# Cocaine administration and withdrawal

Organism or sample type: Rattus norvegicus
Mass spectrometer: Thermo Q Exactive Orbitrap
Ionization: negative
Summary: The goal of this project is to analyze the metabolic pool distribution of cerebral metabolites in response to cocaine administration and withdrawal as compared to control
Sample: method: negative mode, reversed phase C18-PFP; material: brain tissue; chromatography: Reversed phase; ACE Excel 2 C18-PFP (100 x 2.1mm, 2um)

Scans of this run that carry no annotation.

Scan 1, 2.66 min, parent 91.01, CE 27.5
[90.90; I=999 / 70.98; I=55 / 59.05; I=46 / 89.06; I=36]

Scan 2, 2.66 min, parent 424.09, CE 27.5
[407.04; I=999 / 406.09; I=315 / 378.96; I=149 / 405.39; I=77]

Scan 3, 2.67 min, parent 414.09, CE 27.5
[355.09; I=999 / 397.06; I=436 / 338.11; I=250 / 341.14; I=247 / 396.29; I=215 / 353.17; I=143 / 189.97; I=97 / 337.44; I=45 / 398.14; I=40]

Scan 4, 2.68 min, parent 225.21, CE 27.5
[82.92; I=999 / 207.19; I=480 / 143.05; I=272 / 80.97; I=127 / 125.07; I=101 / 83.92; I=52 / 192.17; I=36 / 181.13; I=31]

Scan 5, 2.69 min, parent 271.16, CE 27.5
[130.93; I=999 / 196.07; I=431 / 227.18; I=275 / 197.16; I=146 / 209.01; I=117 / 112.89; I=68 / 226.19; I=50 / 253.04; I=38]

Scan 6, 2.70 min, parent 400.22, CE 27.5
[383.13; I=999 / 192.05; I=498 / 207.06; I=223 / 382.04; I=109 / 190.00; I=109 / 384.10; I=33]

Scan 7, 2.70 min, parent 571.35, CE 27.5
[481.25; I=999 / 451.28; I=930 / 409.28; I=525 / 523.09; I=271 / 482.20; I=261 / 553.24; I=241 / 452.19; I=213 / 511.27; I=195 / 558.55; I=170 / 410.38; I=121 / 561.29; I=90 / 547.66; I=89 / 554.23; I=75 / 535.34; I=55 / 561.91; I=50 / 512.18; I=42 / 543.07; I=41 / 492.73; I=40]

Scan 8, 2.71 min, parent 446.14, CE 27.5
[366.11; I=999 / 367.17; I=172 / 364.17; I=148 / 334.20; I=85]

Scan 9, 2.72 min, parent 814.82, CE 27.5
[414.07; I=999 / 400.15; I=981 / 338.18; I=326 / 383.12; I=106 / 355.05; I=101 / 413.42; I=77 / 703.32; I=73 / 282.10; I=50 / 294.18; I=49 / 798.23; I=34 / 726.12; I=34]

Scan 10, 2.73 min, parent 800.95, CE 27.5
[400.15; I=999 / 383.03; I=121]

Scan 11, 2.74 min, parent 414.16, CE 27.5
[355.03; I=999 / 338.20; I=320 / 396.07; I=61 / 397.05; I=40 / 337.39; I=34]

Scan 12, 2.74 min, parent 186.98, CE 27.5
[186.93; I=999 / 107.04; I=536 / 79.87; I=296 / 80.92; I=276 / 107.89; I=34 / 125.08; I=33 / 143.20; I=30 / 169.04; I=24]

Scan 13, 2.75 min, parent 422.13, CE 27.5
[405.14; I=999 / 378.13; I=79 / 406.07; I=72]

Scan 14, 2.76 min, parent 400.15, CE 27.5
[192.02; I=999 / 383.07; I=822 / 206.95; I=411 / 190.05; I=206]

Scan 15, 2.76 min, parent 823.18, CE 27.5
[806.23; I=999 / 422.20; I=772 / 400.22; I=662 / 789.19; I=310 / 405.09; I=249 / 382.99; I=86]

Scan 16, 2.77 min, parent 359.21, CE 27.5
[342.09; I=999 / 207.05; I=299 / 190.08; I=84 / 343.13; I=72 / 316.28; I=58 / 150.93; I=33]

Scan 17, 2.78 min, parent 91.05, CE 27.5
[90.90; I=999 / 71.00; I=66 / 58.88; I=49 / 88.95; I=41]

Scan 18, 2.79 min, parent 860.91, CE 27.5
[545.22; I=999 / 750.92; I=209 / 837.95; I=133 / 604.94; I=125 / 842.83; I=123 / 841.71; I=122 / 502.82; I=113 / 851.19; I=100 / 846.13; I=85 / 340.99; I=85 / 844.18; I=84 / 839.20; I=81 / 741.75; I=76 / 837.19; I=75 / 800.38; I=63 / 444.08; I=48 / 850.39; I=47 / 700.49; I=39]

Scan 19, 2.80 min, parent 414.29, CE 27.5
[355.05; I=999 / 338.16; I=358 / 369.28; I=178 / 397.09; I=161 / 337.38; I=140 / 355.98; I=111 / 396.14; I=94 / 339.13; I=74 / 370.24; I=53 / 352.40; I=52 / 341.21; I=41 / 325.18; I=40 / 351.01; I=38 / 189.98; I=33 / 282.18; I=31]

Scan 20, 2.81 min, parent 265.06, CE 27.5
[192.93; I=999 / 223.02; I=666 / 237.06; I=494 / 193.90; I=271 / 160.06; I=222 / 250.02; I=192 / 178.03; I=140 / 206.11; I=117 / 172.00; I=115 / 238.10; I=101 / 173.04; I=96 / 224.10; I=93 / 191.07; I=86 / 231.02; I=75 / 264.94; I=73 / 189.02; I=65 / 179.01; I=65 / 152.05; I=54]

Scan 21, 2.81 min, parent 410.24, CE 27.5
[392.23; I=999 / 281.14; I=948 / 263.18; I=425 / 127.94; I=274 / 393.27; I=184 / 282.26; I=134 / 366.24; I=109 / 219.14; I=97 / 367.27; I=93 / 264.29; I=72 / 348.51; I=39]

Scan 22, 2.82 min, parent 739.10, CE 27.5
[708.14; I=999 / 721.52; I=555 / 720.89; I=519 / 729.83; I=452 / 699.16; I=201 / 709.00; I=161 / 730.45; I=112 / 710.29; I=104 / 717.11; I=94 / 646.09; I=80 / 637.05; I=60 / 699.89; I=40 / 665.45; I=38 / 711.34; I=35 / 666.37; I=34]

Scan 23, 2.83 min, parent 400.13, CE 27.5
[383.07; I=999 / 192.06; I=792 / 207.06; I=313 / 190.06; I=205 / 217.10; I=42]

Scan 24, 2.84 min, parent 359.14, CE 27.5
[207.04; I=999 / 342.12; I=964 / 190.03; I=187 / 151.02; I=108 / 314.13; I=40 / 340.14; I=31]

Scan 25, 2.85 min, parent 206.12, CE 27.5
[162.03; I=999 / 161.07; I=60]

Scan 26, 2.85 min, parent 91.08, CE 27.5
[90.93; I=999 / 70.90; I=77 / 58.92; I=59 / 88.90; I=38]

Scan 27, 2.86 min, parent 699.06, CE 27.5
[383.15; I=999 / 341.05; I=688 / 443.03; I=233 / 442.38; I=198 / 340.39; I=178 / 679.87; I=132 / 280.81; I=131 / 221.02; I=90 / 681.07; I=89 / 255.12; I=64 / 654.32; I=33 / 499.10; I=31 / 690.30; I=30]

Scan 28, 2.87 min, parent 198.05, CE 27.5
[181.04; I=999]

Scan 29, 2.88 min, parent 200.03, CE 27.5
[182.90; I=999 / 181.98; I=323]

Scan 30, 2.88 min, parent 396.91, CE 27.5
[198.03; I=999]

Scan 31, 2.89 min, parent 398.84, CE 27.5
[197.98; I=999 / 199.03; I=781 / 200.10; I=182]

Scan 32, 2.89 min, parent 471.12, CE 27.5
[454.12; I=999 / 453.34; I=659 / 436.21; I=70 / 398.19; I=68 / 410.22; I=37 / 392.14; I=31]

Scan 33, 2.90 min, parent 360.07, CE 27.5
[269.98; I=999 / 312.09; I=522 / 198.02; I=241 / 300.12; I=52 / 342.00; I=45]

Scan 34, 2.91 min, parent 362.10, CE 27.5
[272.04; I=999 / 271.11; I=663 / 314.08; I=619 / 313.06; I=356 / 200.06; I=255 / 270.06; I=164 / 199.08; I=82 / 198.00; I=66 / 302.14; I=59 / 344.10; I=51 / 312.07; I=41 / 301.02; I=39 / 343.06; I=33]

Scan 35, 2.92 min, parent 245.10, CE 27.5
[201.24; I=999]

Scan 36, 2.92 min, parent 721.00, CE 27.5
[360.02; I=999 / 270.02; I=228 / 312.04; I=93]

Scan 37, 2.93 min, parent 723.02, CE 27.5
[360.04; I=999 / 361.03; I=350 / 269.99; I=206 / 312.12; I=107 / 271.07; I=74 / 313.10; I=40]

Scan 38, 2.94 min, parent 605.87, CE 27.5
[360.12; I=999 / 269.94; I=154 / 197.98; I=107 / 312.03; I=68]

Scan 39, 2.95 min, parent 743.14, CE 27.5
[653.09; I=999 / 581.10; I=613 / 563.08; I=150 / 491.09; I=94 / 654.12; I=91 / 582.07; I=73 / 269.99; I=70 / 292.15; I=65 / 360.14; I=60 / 419.10; I=44]

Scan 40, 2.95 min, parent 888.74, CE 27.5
[870.66; I=999 / 786.05; I=607 / 737.12; I=465 / 871.55; I=235 / 777.28; I=173 / 786.93; I=98 / 737.94; I=95 / 879.52; I=67 / 745.90; I=36]

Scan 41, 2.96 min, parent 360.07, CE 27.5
[270.02; I=999 / 312.06; I=359 / 198.00; I=211 / 324.02; I=68 / 342.12; I=60 / 300.13; I=49]

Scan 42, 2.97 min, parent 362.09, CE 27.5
[271.96; I=999 / 271.02; I=451 / 314.16; I=385 / 200.09; I=243 / 313.08; I=193 / 270.07; I=136 / 198.99; I=71 / 326.18; I=70 / 344.04; I=68 / 302.13; I=58 / 198.03; I=49 / 343.00; I=48 / 325.09; I=40 / 301.15; I=31]

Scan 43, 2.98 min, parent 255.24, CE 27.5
[240.10; I=999 / 212.08; I=322 / 241.18; I=156 / 255.16; I=104 / 211.09; I=80 / 213.08; I=43]

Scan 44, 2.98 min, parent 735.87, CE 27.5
[360.20; I=999 / 270.07; I=237 / 359.58; I=112 / 623.16; I=97 / 312.13; I=78 / 625.15; I=64 / 624.16; I=63]

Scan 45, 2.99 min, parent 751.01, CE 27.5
[375.16; I=999 / 255.05; I=371]

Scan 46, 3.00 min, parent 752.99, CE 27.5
[375.15; I=999 / 376.12; I=773 / 255.09; I=393 / 256.19; I=173 / 241.12; I=30]

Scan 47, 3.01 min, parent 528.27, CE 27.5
[366.14; I=999 / 334.10; I=327 / 367.21; I=196 / 390.09; I=71 / 335.17; I=63 / 438.29; I=45]

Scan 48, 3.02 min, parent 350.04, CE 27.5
[306.05; I=999]

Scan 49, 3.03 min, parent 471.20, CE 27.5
[309.12; I=999 / 277.13; I=55 / 233.16; I=49 / 454.12; I=40]

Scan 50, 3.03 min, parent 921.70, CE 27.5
[890.21; I=999 / 809.65; I=819 / 903.46; I=388 / 911.80; I=321 / 810.63; I=282 / 891.17; I=211 / 912.45; I=171 / 896.91; I=100 / 787.63; I=94 / 904.42; I=92 / 897.83; I=89 / 898.80; I=75 / 899.47; I=68 / 788.63; I=50 / 748.01; I=30]

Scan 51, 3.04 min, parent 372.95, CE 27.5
[241.08; I=999 / 255.14; I=645 / 257.17; I=194 / 283.21; I=190 / 285.22; I=90 / 243.11; I=87 / 355.20; I=60 / 327.93; I=55 / 354.11; I=42 / 329.13; I=36]

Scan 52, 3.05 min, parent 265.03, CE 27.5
[194.04; I=999 / 205.92; I=73 / 195.04; I=49]

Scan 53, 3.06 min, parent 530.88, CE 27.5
[265.15; I=999]

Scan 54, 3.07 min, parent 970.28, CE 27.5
[952.29; I=999 / 953.05; I=345 / 737.12; I=234 / 786.63; I=217 / 785.88; I=189 / 777.17; I=113 / 349.27; I=51 / 738.01; I=39]

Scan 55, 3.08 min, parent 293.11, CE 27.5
[249.06; I=999 / 250.02; I=83]

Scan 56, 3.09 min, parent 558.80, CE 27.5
[293.10; I=999 / 515.18; I=45 / 542.04; I=37 / 541.07; I=33 / 428.29; I=33]

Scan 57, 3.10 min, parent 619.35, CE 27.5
[575.48; I=999 / 576.48; I=320 / 226.03; I=266 / 208.11; I=217 / 211.20; I=193 / 601.27; I=180 / 409.25; I=162 / 448.31; I=120 / 602.29; I=77 / 375.04; I=75 / 505.26; I=73 / 340.18; I=65 / 454.36; I=59 / 527.30; I=45 / 606.68; I=43 / 397.15; I=43 / 357.23; I=36 / 599.96; I=35]

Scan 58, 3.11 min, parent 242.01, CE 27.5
[225.07; I=999]

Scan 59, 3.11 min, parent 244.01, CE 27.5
[226.89; I=999 / 226.22; I=133]

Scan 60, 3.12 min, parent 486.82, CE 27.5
[242.00; I=999 / 244.01; I=883 / 243.02; I=116 / 224.98; I=63 / 226.93; I=50]
